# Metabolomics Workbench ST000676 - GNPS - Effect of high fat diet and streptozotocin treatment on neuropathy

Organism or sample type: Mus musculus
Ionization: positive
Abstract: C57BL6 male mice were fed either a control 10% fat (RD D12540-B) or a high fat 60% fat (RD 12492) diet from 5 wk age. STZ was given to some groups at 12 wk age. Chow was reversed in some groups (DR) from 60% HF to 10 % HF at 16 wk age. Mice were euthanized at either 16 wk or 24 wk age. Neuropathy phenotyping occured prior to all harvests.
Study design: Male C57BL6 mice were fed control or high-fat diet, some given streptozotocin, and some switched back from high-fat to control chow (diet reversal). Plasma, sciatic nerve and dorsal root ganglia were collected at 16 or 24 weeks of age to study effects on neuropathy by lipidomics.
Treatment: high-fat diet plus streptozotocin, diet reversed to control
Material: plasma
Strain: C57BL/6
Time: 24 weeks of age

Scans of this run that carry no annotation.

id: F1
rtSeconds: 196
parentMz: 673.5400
m/z,Int.
673.5375,0.628
389.2654,0.058
367.2832,0.197
329.2435,1.000
END

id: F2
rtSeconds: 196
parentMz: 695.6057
m/z,Int.
695.6073,0.510
580.5423,0.229
351.3090,1.000
END

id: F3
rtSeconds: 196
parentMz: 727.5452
m/z,Int.
667.5215,1.000
607.4997,0.048
443.2701,0.231
383.2493,0.066
323.2275,0.032
309.2111,0.100
END

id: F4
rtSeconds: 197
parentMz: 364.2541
m/z,Int.
364.2504,0.082
347.3086,0.385
341.2427,0.042
329.2963,0.477
327.2919,0.048
323.2272,1.000
255.2597,0.084
254.2559,0.042
END

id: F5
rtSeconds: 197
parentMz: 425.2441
m/z,Int.
384.2526,0.142
367.2839,0.055
343.1994,0.069
324.2277,1.000
323.2279,0.266
80.9488,0.031
END

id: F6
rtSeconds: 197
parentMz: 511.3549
m/z,Int.
511.3528,1.000
494.2368,0.130
493.3607,0.028
476.3553,0.009
476.2285,0.164
451.2685,0.090
447.2270,0.027
370.3396,0.069
363.2230,0.016
336.1824,0.016
325.2402,0.031
325.2202,0.050
302.1493,0.015
293.1980,0.071
233.0845,0.026
167.0773,0.016
59.0714,0.020
59.0615,0.146
END

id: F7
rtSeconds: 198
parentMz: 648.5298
m/z,Int.
648.5237,0.048
607.4987,1.000
607.4551,0.037
323.2272,0.760
302.1456,0.035
END

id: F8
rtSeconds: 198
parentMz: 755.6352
m/z,Int.
738.3994,0.058
737.4581,0.039
711.5127,0.239
695.5544,0.239
695.5126,0.532
673.4115,0.055
669.5018,0.055
471.2516,0.046
411.2446,1.000
329.2443,0.528
219.1698,0.111
59.0609,0.065
END

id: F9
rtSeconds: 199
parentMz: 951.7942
m/z,Int.
951.7836,0.331
891.7599,0.033
891.5943,0.057
891.5226,0.041
673.5311,0.125
667.5251,1.000
607.5194,0.041
607.4946,0.041
607.4765,0.068
607.4061,0.236
329.2430,0.076
323.2324,0.047
301.1428,0.132
END

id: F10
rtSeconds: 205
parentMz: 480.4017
m/z,Int.
480.4011,1.000
463.3793,0.544
462.2462,0.081
445.3688,0.266
439.1506,0.021
427.3594,0.083
409.3615,0.025
403.3618,0.039
399.3661,0.043
338.2013,0.035
267.1790,0.026
177.0900,0.051
167.9924,0.184
90.1198,0.025
90.0920,0.022
89.1159,0.135
88.1124,0.341
59.0623,0.044
END

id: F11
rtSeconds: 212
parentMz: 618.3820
m/z,Int.
618.3795,1.000
583.4946,0.005
573.3429,0.005
562.3116,0.006
562.2694,0.014
559.1883,0.007
559.1628,0.021
558.1774,0.019
531.2718,0.024
506.1917,0.018
506.1688,0.007
413.2597,0.012
411.1720,0.007
400.1479,0.014
397.2032,0.014
88.1122,0.150
END

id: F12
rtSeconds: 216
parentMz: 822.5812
m/z,Int.
822.5767,1.000
804.5508,0.013
646.5400,0.016
629.5198,0.085
611.5104,0.018
547.2904,0.013
432.2482,0.011
415.2124,0.011
389.2698,0.348
371.2592,0.337
353.2491,0.226
335.2375,0.036
325.2538,0.019
307.2456,0.013
271.2048,0.016
253.1963,0.018
END

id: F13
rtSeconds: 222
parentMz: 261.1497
m/z,Int.
244.1235,0.437
237.0667,0.215
202.0921,0.199
201.0271,0.330
160.0362,0.088
159.9966,0.059
158.9964,0.646
141.0022,0.221
138.9974,0.055
138.9666,0.220
99.9784,0.210
99.9741,0.093
99.0459,0.093
98.9743,1.000
88.1129,0.087
END

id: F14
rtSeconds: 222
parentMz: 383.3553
m/z,Int.
365.3464,0.106
323.2304,0.054
301.1388,1.000
157.1017,0.037
127.1122,0.091
109.0998,0.338
81.0694,0.061
67.0555,0.034
END

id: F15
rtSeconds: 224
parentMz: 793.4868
m/z,Int.
793.4832,1.000
775.4796,0.036
775.4344,0.043
759.5027,0.045
759.4739,0.099
742.4407,0.037
686.3809,0.040
646.2991,0.035
590.2360,0.056
540.2802,0.047
524.2773,0.229
484.2020,0.041
468.2222,0.036
428.1373,0.048
322.1010,0.140
304.0930,0.105
219.1730,0.644
163.1115,0.041
END

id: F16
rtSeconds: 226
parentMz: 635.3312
m/z,Int.
635.3290,1.000
579.2662,0.162
523.2107,0.106
467.1404,0.048
411.0678,0.006
361.0953,0.023
335.1865,0.005
279.1118,0.013
271.2040,0.016
241.1984,0.006
223.0520,0.011
219.1746,0.034
215.1382,0.006
163.1105,0.013
END

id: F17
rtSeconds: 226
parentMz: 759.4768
m/z,Int.
759.4722,1.000
742.4391,0.066
741.5960,0.042
699.4892,0.035
699.4071,0.045
686.3665,0.040
630.3288,0.067
524.2850,0.220
484.2861,0.034
482.2871,0.067
468.1988,0.041
369.1930,0.037
368.2363,0.029
306.1126,0.046
266.9829,0.154
219.1742,0.299
217.1588,0.064
184.0731,0.088
END

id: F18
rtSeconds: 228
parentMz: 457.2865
m/z,Int.
457.2898,1.000
423.2480,0.030
416.2923,0.028
416.2671,0.057
401.2261,0.809
397.2877,0.120
368.3294,0.026
345.1642,0.152
337.2615,0.034
337.2431,0.095
289.0987,0.105
88.1104,0.037
END

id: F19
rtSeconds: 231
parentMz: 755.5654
m/z,Int.
755.5604,0.686
738.5411,0.419
720.5268,0.039
498.2903,0.487
480.2806,1.000
464.2819,0.111
462.2682,0.288
414.2691,0.032
413.2686,0.033
365.1429,0.036
355.2611,0.074
337.2526,0.066
126.0207,0.042
END

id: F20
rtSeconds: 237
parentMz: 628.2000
m/z,Int.
628.1989,0.896
611.3308,0.050
611.1764,0.074
593.1652,0.076
445.1245,0.294
429.0905,0.150
371.1029,1.000
355.0716,0.813
341.0221,0.146
297.0824,0.069
281.0521,0.184
267.0015,0.150
241.0740,0.030
223.0636,0.231
207.0308,0.045
END

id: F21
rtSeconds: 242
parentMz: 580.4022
m/z,Int.
563.3781,0.484
562.4241,0.098
413.2678,0.054
302.1448,0.884
301.1410,0.885
184.0721,1.000
119.0845,0.160
END

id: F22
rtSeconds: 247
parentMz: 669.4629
m/z,Int.
669.4678,0.873
596.3690,0.334
219.1733,1.000
END

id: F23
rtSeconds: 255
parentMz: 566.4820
m/z,Int.
415.2881,0.049
369.3527,1.000
147.1165,0.035
88.1127,0.136
END

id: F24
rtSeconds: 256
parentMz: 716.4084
m/z,Int.
716.4061,1.000
699.5264,0.028
699.3767,0.754
656.1962,0.045
654.1082,0.029
614.1850,0.166
565.3019,0.298
563.2842,0.130
431.2575,0.026
431.2240,0.122
417.2223,0.040
391.3005,0.025
285.1763,0.045
119.0849,0.103
END

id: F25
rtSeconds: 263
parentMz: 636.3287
m/z,Int.
636.3232,0.127
619.2941,1.000
589.2833,0.110
563.2396,0.031
END

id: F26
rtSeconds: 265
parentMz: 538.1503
m/z,Int.
521.1227,0.521
520.3927,0.045
503.1227,0.054
503.1009,0.056
480.2508,0.043
397.3689,0.133
299.0626,0.182
297.0801,0.104
281.0517,0.897
225.0388,0.036
223.0628,1.000
207.0333,0.398
END

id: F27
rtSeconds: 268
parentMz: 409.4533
m/z,Int.
409.4537,1.000
392.2866,0.185
280.1630,0.020
279.1596,0.010
241.2631,0.008
213.2324,0.007
168.0367,0.014
167.0331,0.024
150.0252,0.094
149.0224,0.153
113.1332,0.006
END

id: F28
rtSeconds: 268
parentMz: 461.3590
m/z,Int.
443.3539,1.000
425.3469,0.167
419.3567,0.607
401.3327,0.041
373.3056,0.032
356.9647,0.037
233.1173,0.030
219.1100,0.036
217.1187,0.043
191.1078,0.041
179.0694,0.094
177.0537,0.282
149.0584,0.093
71.0601,0.067
END

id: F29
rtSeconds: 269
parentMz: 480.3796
m/z,Int.
463.3784,0.769
463.3238,0.045
462.3674,0.047
462.2577,0.163
445.3705,1.000
427.3607,0.175
420.3646,0.069
403.3631,0.055
357.0698,0.066
313.2531,0.320
295.2428,0.058
221.1168,0.055
203.1058,0.046
177.0912,0.139
167.9939,0.138
151.0757,0.045
89.1154,0.249
88.1114,0.671
END

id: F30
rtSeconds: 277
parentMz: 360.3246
m/z,Int.
360.3273,1.000
343.2599,0.008
343.2096,0.012
343.1859,0.015
343.1644,0.037
343.1382,0.012
343.0977,0.015
325.2289,0.054
301.1395,0.188
214.9577,0.018
163.0766,0.119
145.0963,0.008
128.9547,0.014
105.0312,0.016
91.0563,0.017
88.1115,0.022
88.1082,0.006
END

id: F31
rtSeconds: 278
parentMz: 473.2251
m/z,Int.
473.2243,0.441
417.1609,1.000
361.0987,0.199
305.0352,0.086
229.0025,0.079
210.9917,0.057
165.0309,0.078
147.1163,0.041
147.0201,0.181
END

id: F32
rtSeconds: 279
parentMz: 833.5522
m/z,Int.
833.5514,1.000
816.5261,0.020
798.5248,0.023
760.4653,0.025
742.4476,0.020
704.3939,0.078
648.3347,0.079
592.2715,0.129
524.2789,0.028
498.2227,0.023
486.2253,0.024
417.1608,0.528
362.1724,0.017
219.1741,0.073
163.1097,0.019
END

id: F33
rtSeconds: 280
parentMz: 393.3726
m/z,Int.
393.3741,0.246
281.1655,0.090
280.1655,0.084
263.1539,0.051
169.0373,0.075
168.0367,0.114
167.0320,0.103
151.0281,0.470
150.0251,0.775
149.0225,1.000
109.1006,0.121
71.0866,0.032
57.0726,0.030
END

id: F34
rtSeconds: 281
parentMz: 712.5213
m/z,Int.
712.5178,1.000
695.4495,0.006
694.3921,0.056
694.3471,0.025
671.4282,0.012
644.3276,0.052
644.3001,0.036
644.2728,0.042
643.3248,0.018
623.3210,0.006
621.3501,0.023
621.2993,0.044
279.1614,0.020
90.1186,0.007
89.1144,0.026
88.1123,0.160
END

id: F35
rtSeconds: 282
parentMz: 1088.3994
m/z,Int.
1088.3976,0.417
644.2954,0.094
643.3011,0.117
616.1795,1.000
468.2479,0.092
467.2454,0.091
END

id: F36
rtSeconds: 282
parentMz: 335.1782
m/z,Int.
335.1753,1.000
295.1381,0.031
291.1588,0.030
283.1425,0.040
279.1171,0.181
277.1369,0.064
271.2093,0.132
256.9586,0.057
247.0757,0.028
243.1725,0.167
223.0528,0.061
213.1608,0.104
205.0330,0.076
200.1160,0.034
159.0794,0.045
149.0245,0.065
128.9547,0.027
71.0891,0.030
END

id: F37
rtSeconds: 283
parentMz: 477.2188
m/z,Int.
477.2240,0.068
417.1613,1.000
361.0963,0.365
335.1784,0.498
305.0353,0.110
279.1122,0.250
271.2065,0.142
243.1751,0.036
223.0512,0.127
215.1419,0.087
END

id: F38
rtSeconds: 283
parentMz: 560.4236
m/z,Int.
560.4267,1.000
88.1123,0.273
END

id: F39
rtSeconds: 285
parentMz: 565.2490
m/z,Int.
565.2526,1.000
509.1893,0.709
453.1256,0.196
397.0616,0.040
335.1770,0.068
279.1158,0.112
271.2059,0.045
241.0619,0.022
223.0514,0.149
215.1452,0.030
END

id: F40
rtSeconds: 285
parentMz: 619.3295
m/z,Int.
601.4859,1.000
470.3591,0.221
431.1291,0.212
335.1694,0.373
END

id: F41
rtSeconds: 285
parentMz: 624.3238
m/z,Int.
624.3254,1.000
568.2596,0.165
567.2618,0.047
512.1970,0.180
511.1938,0.115
510.1885,0.024
456.1324,0.037
455.1295,0.036
454.1332,0.014
338.1890,0.012
337.1825,0.016
336.1831,0.016
281.1209,0.014
280.1184,0.017
279.1161,0.012
272.2128,0.016
224.0560,0.015
223.0530,0.017
END

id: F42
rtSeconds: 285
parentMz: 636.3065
m/z,Int.
636.3069,0.156
621.3214,0.557
621.2819,0.346
619.4826,1.000
619.3182,0.153
619.2929,0.134
601.4882,0.151
601.4790,0.076
601.4527,0.170
601.4323,0.113
565.2379,0.110
509.1876,0.209
352.2629,0.203
219.1719,0.212
184.0716,0.042
END

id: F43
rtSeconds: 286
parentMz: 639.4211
m/z,Int.
624.1427,0.057
623.9576,0.047
623.7593,0.062
622.3171,1.000
621.3156,0.092
566.2536,0.375
565.2518,0.136
510.1909,0.254
509.1875,0.177
454.1286,0.107
453.1252,0.085
336.1823,0.116
335.1785,0.102
280.1187,0.067
279.1151,0.077
272.2098,0.075
271.2064,0.063
223.0517,0.057
END

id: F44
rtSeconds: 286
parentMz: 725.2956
m/z,Int.
725.2974,0.518
684.2426,0.044
643.2960,1.000
624.3264,0.124
623.3193,0.066
END

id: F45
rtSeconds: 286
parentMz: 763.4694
m/z,Int.
763.4606,0.541
722.2863,0.042
721.3157,0.081
703.3058,0.383
643.2977,0.057
621.3197,0.061
143.1537,1.000
143.1171,0.161
END

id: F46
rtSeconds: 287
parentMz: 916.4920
m/z,Int.
916.4962,0.084
638.3418,0.508
621.3152,1.000
565.2449,0.102
509.1881,0.033
END

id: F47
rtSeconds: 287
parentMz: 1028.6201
m/z,Int.
1028.6226,0.221
638.3414,0.481
621.3159,1.000
565.2537,0.066
END

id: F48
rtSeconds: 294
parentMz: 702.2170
m/z,Int.
702.2225,1.000
685.1866,0.050
667.2099,0.047
667.1838,0.086
651.1637,0.038
644.3033,0.081
643.2935,0.669
445.1232,0.357
429.0939,0.281
371.1027,0.488
355.0702,0.380
341.0195,0.172
315.0912,0.049
297.0830,0.053
281.0513,0.089
267.0044,0.074
223.0669,0.086
184.0727,0.165
END

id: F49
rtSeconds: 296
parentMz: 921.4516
m/z,Int.
921.4542,0.933
643.2977,1.000
301.1422,0.430
END

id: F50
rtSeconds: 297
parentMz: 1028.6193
m/z,Int.
1028.6252,0.327
638.3412,0.450
621.3155,1.000
565.2533,0.062
391.2859,0.245
END

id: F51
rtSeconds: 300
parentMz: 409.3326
m/z,Int.
409.3328,0.862
392.2902,1.000
391.3275,0.065
321.2421,0.062
307.2271,0.050
280.1646,0.109
279.1586,0.060
251.1679,0.048
191.1038,0.049
177.0884,0.073
168.0369,0.089
167.0319,0.124
165.0897,0.065
151.0744,0.078
150.0262,0.424
149.0223,0.905
113.1322,0.048
71.0860,0.075
END

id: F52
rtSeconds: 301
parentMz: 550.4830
m/z,Int.
550.4871,1.000
533.3602,0.013
494.2760,0.015
494.2510,0.051
490.2734,0.032
438.2000,0.022
438.1873,0.031
383.3675,0.130
383.2843,0.011
88.1119,0.368
END

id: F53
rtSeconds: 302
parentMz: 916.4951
m/z,Int.
916.5007,0.200
638.3420,0.458
621.3127,1.000
565.2527,0.080
481.2830,0.031
279.1598,0.031
END

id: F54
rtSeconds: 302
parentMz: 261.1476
m/z,Int.
244.1914,0.300
244.1396,0.200
244.1164,0.300
201.0596,0.454
160.0030,1.000
158.9960,0.161
152.1049,0.158
141.0069,0.586
140.0028,0.227
120.0813,0.280
99.9788,0.064
98.9766,0.809
END

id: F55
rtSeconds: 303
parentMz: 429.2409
m/z,Int.
429.2437,1.000
412.3519,0.006
383.3308,0.036
366.8907,0.005
323.9316,0.010
322.9574,0.017
177.0828,0.006
173.1351,0.006
165.0904,0.118
137.0923,0.013
133.0633,0.006
128.9568,0.010
102.1339,0.008
89.1160,0.009
88.1138,0.019
59.0627,0.025
END

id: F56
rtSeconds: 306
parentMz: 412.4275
m/z,Int.
412.4249,1.000
395.3877,0.756
395.3386,0.071
395.3049,0.024
395.2853,0.071
395.2621,0.201
377.3686,0.139
324.3163,0.064
302.1480,0.062
301.1375,0.124
189.0215,0.065
149.1257,0.109
134.1127,0.041
119.0875,0.026
88.1091,0.089
59.0616,0.532
END

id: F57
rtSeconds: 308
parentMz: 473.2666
m/z,Int.
473.2666,1.000
438.3940,0.026
417.1805,0.060
417.1585,0.246
414.2814,0.089
413.2690,0.017
361.1759,0.032
301.1415,0.058
195.0609,0.012
147.1157,0.010
88.1082,0.020
59.0618,0.159
END

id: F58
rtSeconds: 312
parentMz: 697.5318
m/z,Int.
697.5319,1.000
638.4570,0.184
514.4623,0.103
END

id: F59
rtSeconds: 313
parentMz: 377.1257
m/z,Int.
342.3188,0.552
332.9704,0.117
316.8887,0.057
314.9383,0.114
272.9136,0.159
261.0548,0.285
261.0378,0.504
256.9630,1.000
247.1642,0.151
217.0691,0.047
217.0513,0.375
214.9635,0.047
191.1704,0.133
149.0191,0.333
135.1128,0.037
99.0894,0.240
59.0589,0.111
END

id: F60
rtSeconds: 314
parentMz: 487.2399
m/z,Int.
487.2411,0.561
445.3741,0.073
427.3660,0.033
417.1633,1.000
361.0947,0.070
305.0321,0.035
229.0034,0.031
147.0192,0.070
97.0764,0.049
END

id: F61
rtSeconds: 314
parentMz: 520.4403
m/z,Int.
520.4348,1.000
503.3826,0.129
503.3530,0.057
503.3154,0.217
502.3181,0.033
443.2637,0.031
419.3595,0.054
369.3622,0.092
369.3482,0.094
369.3068,0.082
351.2898,0.273
239.2370,0.038
184.0720,0.137
152.0389,0.068
130.1031,0.028
129.1003,0.035
104.1058,0.032
88.1116,0.698
END

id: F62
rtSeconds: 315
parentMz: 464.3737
m/z,Int.
464.3805,1.000
447.3792,0.026
447.1269,0.018
447.1120,0.026
446.3677,0.026
429.3761,0.064
417.3549,0.025
404.3684,0.017
343.0281,0.015
302.1554,0.022
177.0900,0.028
149.0232,0.091
102.1263,0.017
74.0968,0.500
73.0796,0.028
END

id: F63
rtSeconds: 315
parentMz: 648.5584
m/z,Int.
648.5620,0.499
631.5430,0.119
391.2874,1.000
373.2748,0.843
355.2650,0.646
337.2556,0.105
END

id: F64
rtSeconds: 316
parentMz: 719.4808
m/z,Int.
719.4846,1.000
702.4537,0.827
657.6782,0.028
646.3821,0.032
617.1844,0.813
616.1854,0.152
614.1680,0.041
558.1604,0.026
496.2837,0.076
496.2559,0.032
441.2938,0.142
329.1617,0.032
219.1758,0.618
184.0726,0.832
END

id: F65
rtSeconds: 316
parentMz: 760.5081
m/z,Int.
760.5117,0.331
743.5398,0.067
702.5718,1.000
701.5639,0.078
185.0774,0.038
184.0727,0.291
END

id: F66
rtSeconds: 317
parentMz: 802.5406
m/z,Int.
802.5468,1.000
784.5914,0.141
743.4608,0.021
619.4674,0.015
618.4575,0.005
184.0736,0.105
END

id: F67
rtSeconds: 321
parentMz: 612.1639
m/z,Int.
612.1701,0.900
595.1552,0.138
595.1328,0.121
487.0681,0.043
373.0742,0.060
371.0949,0.064
355.0690,0.871
299.0624,0.161
297.0811,0.598
281.0508,1.000
266.9967,0.067
265.0090,0.038
223.0633,0.333
207.0298,0.148
END

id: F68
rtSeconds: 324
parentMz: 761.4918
m/z,Int.
744.4900,0.036
744.4586,0.050
703.5741,0.076
703.5558,0.049
688.4022,0.150
632.3352,0.043
632.3143,0.051
568.5128,0.076
568.4836,0.038
550.4936,1.000
549.4927,0.238
340.2909,0.036
314.2800,0.147
313.2722,0.166
312.2611,0.092
311.2603,0.135
219.1745,0.279
184.0742,0.081
END

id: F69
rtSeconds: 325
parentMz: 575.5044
m/z,Int.
575.5042,1.000
413.2647,0.027
297.2017,0.009
280.1607,0.215
279.1584,0.221
263.2396,0.008
206.0977,0.020
206.0853,0.026
205.0858,0.068
150.0252,0.049
149.0213,0.143
95.0896,0.007
END

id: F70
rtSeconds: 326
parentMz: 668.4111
m/z,Int.
668.4171,0.231
651.3794,1.000
595.3221,0.346
539.2555,0.106
253.1230,0.064
231.0779,0.036
215.1413,0.047
159.0784,0.066
END

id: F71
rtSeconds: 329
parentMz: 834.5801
m/z,Int.
834.5769,1.000
817.5475,0.009
776.5876,0.012
649.5221,0.038
641.5215,0.103
623.5096,0.024
561.3071,0.021
489.3085,0.029
385.2738,0.048
313.2740,0.264
311.2386,0.045
293.2251,0.017
184.0693,0.012
END

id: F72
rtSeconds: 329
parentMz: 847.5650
m/z,Int.
847.5603,1.000
830.5377,0.157
787.5276,0.082
787.4733,0.011
774.4594,0.024
770.5146,0.115
718.4087,0.038
711.5509,0.013
664.5171,0.011
630.3091,0.012
612.3666,0.012
606.3012,0.011
606.2715,0.012
574.2670,0.019
552.3441,0.109
394.1995,0.011
334.1794,0.012
219.1737,0.050
END

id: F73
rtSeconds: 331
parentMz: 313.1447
m/z,Int.
296.1866,0.056
271.9396,0.080
269.0420,0.035
239.0673,0.050
229.1470,0.033
212.1388,0.035
205.0818,0.302
149.0223,1.000
121.0335,0.036
91.0541,0.756
END

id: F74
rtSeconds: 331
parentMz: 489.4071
m/z,Int.
489.4068,1.000
454.3545,0.109
431.3894,0.047
431.3630,0.047
429.3947,0.035
429.3709,0.141
317.1040,0.137
211.0889,0.008
99.0941,0.017
59.0632,0.127
END
